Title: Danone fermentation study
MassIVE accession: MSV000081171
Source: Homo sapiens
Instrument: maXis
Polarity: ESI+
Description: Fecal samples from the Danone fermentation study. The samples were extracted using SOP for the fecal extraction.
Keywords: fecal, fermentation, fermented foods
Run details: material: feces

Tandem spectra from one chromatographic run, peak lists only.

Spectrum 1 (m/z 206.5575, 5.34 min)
83.059 27
84.044 21
105.007 40
105.033 1000
106.036 85
112.025 44
117.001 64
131.066 25
148.092 25
149.099 21
160.992 94
162.006 26
165.110 138
166.097 22
168.995 19
177.044 46
179.003 124
180.005 50
189.161 62
195.011 28
195.048 315
196.046 36
196.125 35
197.014 277
198.020 53
200.988 23
204.054 109

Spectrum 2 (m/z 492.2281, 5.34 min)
105.033 75
106.036 10
149.060 191
150.064 16
160.990 19
179.003 21
184.072 37
197.012 66
215.023 55
267.053 22
285.066 23
334.097 1000
335.100 103
336.096 27
371.082 42
372.082 11
389.092 27
475.110 78
476.105 19

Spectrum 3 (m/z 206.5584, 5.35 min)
77.037 21
83.061 54
105.033 1000
106.038 166
123.079 25
123.114 22
133.102 20
149.064 69
150.982 101
151.100 50
160.992 130
161.131 20
165.117 111
166.096 43
172.992 33
176.997 22
179.003 156
179.146 25
186.087 41
195.050 219
196.123 51
197.011 301
200.999 22
201.077 23
204.056 97
204.966 29

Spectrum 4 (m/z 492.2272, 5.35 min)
104.107 20
105.034 115
106.037 17
149.060 186
150.063 21
160.991 19
179.001 46
184.073 34
197.012 66
215.023 41
267.054 25
285.063 28
334.097 1000
335.100 104
336.094 36
371.083 34
389.090 44
475.107 53
476.112 23

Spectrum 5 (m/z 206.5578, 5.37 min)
77.040 31
84.062 28
88.069 44
105.034 1000
106.037 59
136.971 36
143.078 36
148.089 67
149.101 28
150.983 39
160.988 35
161.967 36
164.970 46
165.111 67
165.130 51
166.099 73
169.987 28
172.111 32
178.072 27
178.999 130
188.010 35
195.051 170
197.015 310
198.022 48
204.053 187

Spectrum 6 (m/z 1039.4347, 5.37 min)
179.085 54
194.017 37
221.128 45
225.120 38
229.103 32
247.152 32
249.148 29
279.177 29
313.178 38
337.107 31
357.217 41
373.221 28
417.239 91
452.057 35
507.147 33
537.282 33
652.017 29
679.308 47
699.807 29
799.357 37
859.376 51
881.399 33
919.389 91
920.377 37
979.411 129
980.410 80
1035.491 37
1039.436 1000

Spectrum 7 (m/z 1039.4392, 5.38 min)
131.088 25
169.102 52
181.100 32
193.099 27
245.131 29
285.070 28
299.177 37
357.220 41
421.728 29
445.214 26
466.108 26
494.364 26
547.370 27
651.987 27
679.299 32
680.309 53
731.432 27
739.335 41
799.339 42
799.367 47
859.371 50
861.378 26
919.376 59
920.390 28
979.416 142
980.418 44
1016.524 32
1039.438 1000

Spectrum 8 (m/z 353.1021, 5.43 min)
105.034 25
123.118 17
124.089 14
128.969 10
143.009 20
157.107 10
163.150 11
179.152 13
181.127 14
184.072 17
231.066 15
232.961 13
233.079 1000
234.083 103
235.078 19
252.270 11
261.228 15
314.658 11
319.220 11
331.324 11
335.285 10
351.086 12
351.308 20
353.100 636

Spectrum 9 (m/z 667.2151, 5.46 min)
213.077 11
233.078 51
337.105 1000
337.206 17
337.241 11
338.060 10
338.108 207
339.115 29
339.253 104
353.100 129
354.111 15
355.216 73
373.225 149
374.228 18
391.237 49
664.343 12
665.356 12
665.451 16

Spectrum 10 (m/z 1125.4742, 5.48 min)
99.084 26
133.103 28
145.863 33
158.100 31
171.118 29
193.101 28
233.133 29
383.232 32
443.261 31
457.287 26
503.278 68
563.302 58
624.331 31
645.311 34
765.344 54
825.354 36
886.393 34
887.415 27
945.399 51
946.406 49
1005.418 71
1006.431 42
1065.452 85
1066.448 66
1110.378 32
1121.510 28
1122.544 47
1125.472 1000

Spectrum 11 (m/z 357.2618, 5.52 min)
79.057 22
95.085 46
105.036 40
108.087 33
109.885 23
115.088 29
126.005 27
141.130 30
142.162 24
193.000 25
197.012 29
210.115 35
293.200 26
296.257 39
309.702 24
310.270 24
325.886 35
331.910 36
333.117 93
340.284 44
341.245 32
345.173 42
348.703 28
353.201 32
355.077 29
355.218 24
355.249 48
357.261 1000

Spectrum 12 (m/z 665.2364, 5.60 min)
89.058 10
335.126 37
337.104 826
337.277 15
338.108 229
339.113 30
351.120 1000
352.122 225
353.124 28
663.437 10

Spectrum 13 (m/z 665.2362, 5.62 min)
133.089 15
146.101 11
335.126 19
337.105 821
338.109 163
339.110 21
351.120 1000
352.124 240
353.127 40
663.311 12
663.358 10
663.431 47

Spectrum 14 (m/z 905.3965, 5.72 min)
107.088 80
149.062 80
209.100 77
209.135 159
259.113 89
283.013 89
290.334 86
335.200 111
347.176 115
404.251 77
421.279 77
444.229 77
485.229 91
486.254 93
508.374 77
533.231 77
543.253 82
545.280 102
562.367 82
605.283 102
665.308 82
742.610 89
833.631 84
845.366 281
880.794 86
903.332 84
903.546 146
905.389 1000

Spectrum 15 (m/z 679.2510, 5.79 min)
335.192 22
337.105 1000
337.202 35
337.234 21
338.109 186
339.110 28
365.136 602
366.141 137
367.140 23
677.337 24

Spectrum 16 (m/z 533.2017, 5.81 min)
105.033 168
106.037 15
160.991 17
163.075 178
164.076 15
179.000 23
197.012 49
215.022 66
359.084 12
362.128 1000
363.129 111
364.125 26
399.111 24
503.138 285
504.141 85
505.151 35
521.150 26
522.155 12

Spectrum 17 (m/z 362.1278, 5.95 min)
105.033 232
106.038 17
163.075 1000
164.078 150
197.014 18
215.023 24
301.109 19
362.127 111

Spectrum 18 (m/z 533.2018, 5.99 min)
105.033 133
149.059 41
160.992 20
163.076 234
164.078 20
179.002 28
197.013 38
215.023 49
301.109 64
319.049 14
351.147 15
362.128 1000
363.131 131
364.127 20
381.102 25
399.113 86
400.113 21
503.138 156
504.142 40
521.149 48
522.152 17

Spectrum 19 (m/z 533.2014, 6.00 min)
105.034 83
160.991 15
163.075 179
164.078 24
179.001 34
197.012 34
215.023 43
261.077 12
301.109 41
319.049 19
362.129 1000
363.131 117
364.126 22
381.102 24
382.105 10
399.112 88
400.115 20
503.139 145
504.141 47
505.141 15
521.148 47
522.152 16

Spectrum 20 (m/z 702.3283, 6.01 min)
163.075 484
164.079 53
243.101 12
343.154 175
344.157 38
360.181 33
365.136 1000
366.139 28

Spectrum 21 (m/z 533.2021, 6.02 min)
105.033 86
160.992 12
163.076 178
164.078 18
179.001 28
197.012 41
215.022 48
301.109 45
319.051 20
362.128 1000
363.132 114
364.127 20
381.101 19
399.112 82
400.113 19
503.138 147
504.142 42
521.150 62
522.152 19

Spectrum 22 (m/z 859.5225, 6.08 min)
85.100 25
87.043 18
89.060 77
121.067 23
127.146 14
131.069 20
133.085 85
144.078 37
166.092 19
177.113 65
221.140 23
247.209 30
265.166 17
291.232 36
309.190 25
335.258 16
407.207 24
451.236 28
495.258 29
705.419 16
816.965 16
855.064 26
855.576 27
856.058 18
856.509 41
857.038 473
857.539 476
859.516 1000

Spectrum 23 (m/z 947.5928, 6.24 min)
89.061 24
133.088 17
163.032 10
175.090 10
183.109 8
195.112 12
221.134 10
234.142 9
248.208 12
291.233 11
292.239 10
303.137 11
337.114 12
479.244 15
529.815 9
551.302 11
573.361 9
649.429 12
683.369 11
683.402 9
861.492 31
862.479 21
926.636 14
943.637 76
944.637 26
945.499 9
945.585 24
947.593 1000

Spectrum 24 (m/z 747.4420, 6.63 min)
89.059 15
133.087 12
179.068 24
259.035 26
315.097 34
333.108 32
343.166 10
371.162 12
389.170 52
445.233 1000
446.236 211
447.239 29

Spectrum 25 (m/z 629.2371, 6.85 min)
89.060 55
133.085 40
149.058 13
163.074 29
261.111 121
262.115 31
287.093 12
311.254 17
325.203 54
326.201 21
337.105 52
338.111 30
353.224 13
385.168 19
399.361 18
400.364 16
409.131 112
410.128 37
415.263 14
428.364 17
447.272 14
507.197 54
508.197 15
611.469 26
612.482 19
626.321 20
627.401 16
629.236 1000

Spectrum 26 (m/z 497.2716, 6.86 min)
93.072 20
123.045 18
169.128 21
173.119 22
241.071 17
241.144 33
251.150 17
283.172 32
295.151 26
297.160 30
326.669 18
339.149 23
368.283 28
395.201 20
423.195 22
439.316 18
441.185 20
441.216 57
453.284 21
477.327 18
479.392 103
480.396 26
481.359 20
494.341 22
494.563 20
495.300 29
495.349 111
497.273 1000

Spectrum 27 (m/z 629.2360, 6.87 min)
88.103 7
89.059 9
99.116 10
133.084 32
149.061 16
163.077 10
164.077 7
177.115 18
189.015 18
241.215 8
261.110 120
262.111 32
287.089 20
324.663 9
325.198 45
337.111 15
409.125 131
410.127 25
415.254 12
491.382 9
507.198 49
508.194 11
611.483 45
612.483 24
626.010 9
626.348 9
627.401 10
629.236 1000

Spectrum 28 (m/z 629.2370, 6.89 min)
89.058 26
125.097 21
127.145 12
133.088 36
138.092 16
149.059 31
163.078 16
173.128 18
177.112 18
189.000 12
261.108 114
262.117 34
287.094 19
296.251 16
325.199 35
337.109 14
338.106 23
409.126 174
410.131 13
411.135 12
415.258 21
461.249 15
507.196 72
508.197 18
611.470 44
612.481 32
626.346 13
629.237 1000

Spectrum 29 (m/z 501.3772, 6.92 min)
88.039 9
89.061 11
105.032 8
108.086 17
118.091 9
131.035 7
146.107 9
147.062 7
153.053 7
161.135 10
175.140 14
213.154 9
251.128 7
289.158 9
292.225 8
310.712 7
315.121 7
331.210 8
337.241 11
371.083 8
395.233 10
457.339 10
481.376 8
485.350 14
498.371 17
499.297 21
499.374 178
501.375 1000

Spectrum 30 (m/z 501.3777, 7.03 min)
133.082 6
154.085 7
292.878 5
453.748 6
469.315 5
482.380 8
483.390 9
493.330 5
493.854 8
498.302 6
498.373 10
499.306 14
499.377 109
501.377 1000

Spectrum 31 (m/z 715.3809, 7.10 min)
87.045 41
108.088 31
117.092 44
184.072 34
215.161 28
261.122 27
265.149 28
265.175 34
285.201 28
336.162 25
337.104 1000
338.034 24
338.110 203
339.111 66
365.141 110
401.268 99
402.264 52
477.239 31
505.336 24
555.514 24
611.665 28
615.427 64
616.424 27
699.452 24
708.454 24
712.425 42
712.937 26
713.446 77

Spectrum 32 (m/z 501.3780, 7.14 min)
118.095 10
124.086 9
155.007 8
157.090 8
169.123 8
173.022 9
177.814 11
193.118 9
204.157 10
217.099 9
218.148 9
278.188 9
315.180 26
334.226 9
339.273 12
343.726 9
377.651 9
398.785 10
424.400 10
447.199 10
464.446 10
493.328 9
493.802 11
497.156 12
498.363 31
499.262 10
499.375 329
501.378 1000

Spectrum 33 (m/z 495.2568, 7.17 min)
83.053 33
149.133 22
171.122 22
173.019 37
175.134 25
177.118 26
205.025 39
251.042 24
271.204 25
283.176 104
283.255 23
307.093 31
340.367 27
383.121 43
393.194 23
419.210 54
419.356 24
429.353 24
439.196 91
440.158 36
440.208 33
441.220 23
449.969 23
477.557 25
479.404 73
480.398 25
493.331 199
495.259 1000

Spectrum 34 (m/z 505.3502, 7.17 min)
119.086 27
127.032 20
177.109 14
178.169 25
233.073 15
245.227 21
273.155 28
279.230 27
287.193 15
291.130 15
291.345 15
317.246 16
337.161 20
338.172 16
345.198 18
360.252 18
399.245 16
405.288 15
464.945 22
468.151 15
491.360 15
502.317 18
502.382 108
502.829 26
503.277 26
503.358 66
503.424 26
505.348 1000

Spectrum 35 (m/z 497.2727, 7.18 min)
95.089 11
101.057 26
126.047 11
138.056 10
155.015 10
158.085 11
188.845 11
210.922 12
229.051 12
269.134 19
283.169 12
313.210 15
315.180 11
365.191 24
373.689 13
385.147 62
386.146 17
441.209 236
442.216 55
479.382 11
480.394 17
483.360 12
489.358 11
494.397 14
495.257 140
495.339 72
495.574 19
497.272 1000

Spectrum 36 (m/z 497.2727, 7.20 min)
101.069 8
123.082 8
143.106 7
147.115 8
283.175 11
307.093 7
315.182 7
357.327 7
365.196 34
367.144 8
385.152 29
386.156 7
393.184 21
398.141 7
439.248 8
441.162 11
441.208 138
442.220 43
443.220 13
481.307 8
483.371 11
494.306 8
494.341 9
494.383 8
494.565 10
495.259 105
495.338 50
497.273 1000

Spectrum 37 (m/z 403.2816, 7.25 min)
84.086 30
89.058 46
97.098 23
98.067 25
105.030 26
106.050 27
127.109 27
134.106 30
140.012 23
149.136 35
163.073 52
172.140 22
173.027 30
240.968 29
244.206 22
273.232 21
283.266 21
316.676 31
320.866 25
327.139 30
342.297 30
342.838 40
343.268 43
360.334 24
383.330 65
387.287 25
401.342 50
403.284 1000

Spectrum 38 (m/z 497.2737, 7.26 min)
89.059 27
90.028 17
133.082 13
146.087 14
158.063 12
177.118 10
269.133 16
277.215 13
283.174 15
295.162 12
295.227 19
355.257 12
367.133 13
385.145 102
386.153 11
393.200 10
441.210 164
442.211 26
479.360 15
479.384 19
483.380 29
494.322 14
494.573 15
495.258 17
495.304 28
495.347 65
495.574 11
497.274 1000

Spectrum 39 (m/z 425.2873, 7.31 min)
81.069 60
86.096 28
95.076 25
123.116 30
131.087 31
136.062 25
151.055 32
151.069 33
153.137 34
157.100 28
163.123 28
168.135 30
180.995 37
191.180 26
203.129 27
215.174 32
217.199 26
249.229 26
265.247 28
287.195 42
293.106 26
330.192 34
367.189 32
379.312 30
407.345 52
409.347 37
423.363 47
425.287 1000

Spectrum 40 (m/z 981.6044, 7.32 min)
179.068 43
259.034 49
315.097 111
316.099 13
443.185 22
471.173 18
499.239 28
527.236 27
528.244 10
545.244 27
601.212 15
601.312 1000
602.316 335
603.313 70
604.327 12

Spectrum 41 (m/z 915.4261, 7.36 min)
179.068 37
247.931 17
259.036 46
287.101 12
315.097 70
316.103 18
443.178 14
471.181 19
499.247 21
501.254 14
527.237 35
528.244 12
545.243 24
601.161 14
601.311 1000
602.314 361
603.321 50
677.982 23
789.989 36
911.626 38
912.647 15
913.631 13

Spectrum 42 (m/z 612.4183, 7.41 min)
81.034 55
117.091 81
136.987 32
141.160 42
152.991 38
172.034 39
175.130 43
176.932 39
181.126 42
186.126 101
215.151 59
244.163 88
251.182 39
273.113 37
295.228 50
389.247 33
392.244 52
429.384 45
447.307 40
601.912 33
608.891 56
609.379 56
609.420 51
609.894 48
609.953 58
610.428 37
610.600 33
612.414 1000

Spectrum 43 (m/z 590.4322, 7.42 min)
87.044 197
99.083 194
108.085 279
117.089 1000
157.124 204
166.130 235
175.132 711
177.144 133
189.038 211
233.090 187
233.179 156
245.095 173
262.196 211
367.259 150
379.210 561
397.217 537
431.183 378
441.223 146
447.220 170
448.230 218
459.203 136
460.230 211
461.237 364
477.175 133
505.210 187
533.249 548
534.250 204
587.364 153

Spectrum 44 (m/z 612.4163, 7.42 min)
99.082 51
117.093 49
155.073 28
175.124 38
180.990 80
186.125 35
198.956 38
215.142 61
244.166 30
259.034 31
269.142 84
273.197 53
315.095 45
317.175 28
354.137 30
389.167 28
389.245 26
503.323 28
539.252 27
559.356 38
595.326 67
596.330 36
608.875 39
609.393 33
609.456 28
609.935 36
610.447 45
612.418 1000

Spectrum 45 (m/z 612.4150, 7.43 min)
81.031 23
117.091 87
118.100 24
131.051 23
149.057 32
162.979 24
175.129 46
186.119 25
197.150 26
215.149 45
233.169 34
269.139 56
291.211 26
302.207 38
315.102 35
331.091 31
331.203 25
337.110 25
445.277 24
448.299 30
513.347 25
561.237 44
569.482 28
595.327 70
596.340 36
609.390 41
610.448 39
612.417 1000

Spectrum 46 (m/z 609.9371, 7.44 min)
81.031 469
85.099 385
117.090 708
137.100 377
155.071 385
157.124 331
173.080 431
177.118 377
180.992 369
186.127 608
209.129 477
209.985 315
211.115 369
215.142 362
233.175 415
273.183 608
308.193 300
331.214 285
342.707 346
497.204 377
563.383 369
595.336 569
596.322 308
601.426 461
606.422 285
607.430 900
608.375 823
609.931 1000

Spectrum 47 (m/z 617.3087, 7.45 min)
161.122 19
177.030 21
179.064 34
233.101 26
259.032 43
275.031 20
315.099 68
323.087 20
325.205 17
331.092 44
343.220 17
401.286 21
543.234 18
561.242 40
564.449 17
598.449 18
599.393 22
599.435 47
600.438 30
601.474 18
609.458 24
614.422 75
614.919 21
615.344 27
615.430 153
615.494 20
615.584 25
617.305 1000

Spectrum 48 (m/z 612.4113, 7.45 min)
99.009 31
99.080 44
117.093 34
133.085 27
162.978 36
163.052 28
180.989 43
186.124 93
209.064 53
215.150 36
244.165 39
265.115 32
300.036 27
302.697 23
315.098 35
315.167 39
333.113 26
371.247 23
377.247 24
471.290 26
505.344 32
595.325 47
601.426 31
601.931 40
609.331 138
609.385 72
610.335 69
612.418 1000

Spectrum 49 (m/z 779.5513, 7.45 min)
81.071 58
121.028 51
149.061 73
184.067 57
310.289 54
323.104 54
337.108 85
351.213 61
366.141 64
376.150 66
400.238 54
439.253 54
468.260 63
560.504 51
601.335 49
677.348 49
701.175 57
771.024 55
775.473 171
775.548 83
775.591 55
776.476 143
776.528 116
776.577 55
777.418 61
777.507 83
777.933 70
779.551 1000

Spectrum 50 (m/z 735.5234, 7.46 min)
117.092 68
163.080 30
168.108 33
218.152 41
227.133 33
229.047 34
253.163 31
282.116 46
318.138 29
338.106 33
340.338 37
349.224 34
365.140 35
417.357 30
421.254 36
470.788 36
489.339 38
538.446 40
556.446 37
631.408 40
729.455 44
731.438 71
731.476 44
731.548 79
732.439 103
732.487 75
733.451 161
735.523 1000

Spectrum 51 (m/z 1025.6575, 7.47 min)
87.045 40
190.129 32
193.091 37
296.173 54
325.854 31
349.194 37
421.187 31
437.300 38
474.766 34
476.270 34
483.516 48
487.277 49
497.358 81
498.362 42
505.101 48
517.326 33
551.324 81
720.482 37
879.152 31
934.814 33
979.663 152
1021.634 69
1021.717 138
1022.661 35
1022.717 100
1023.667 62
1023.742 49
1025.663 1000
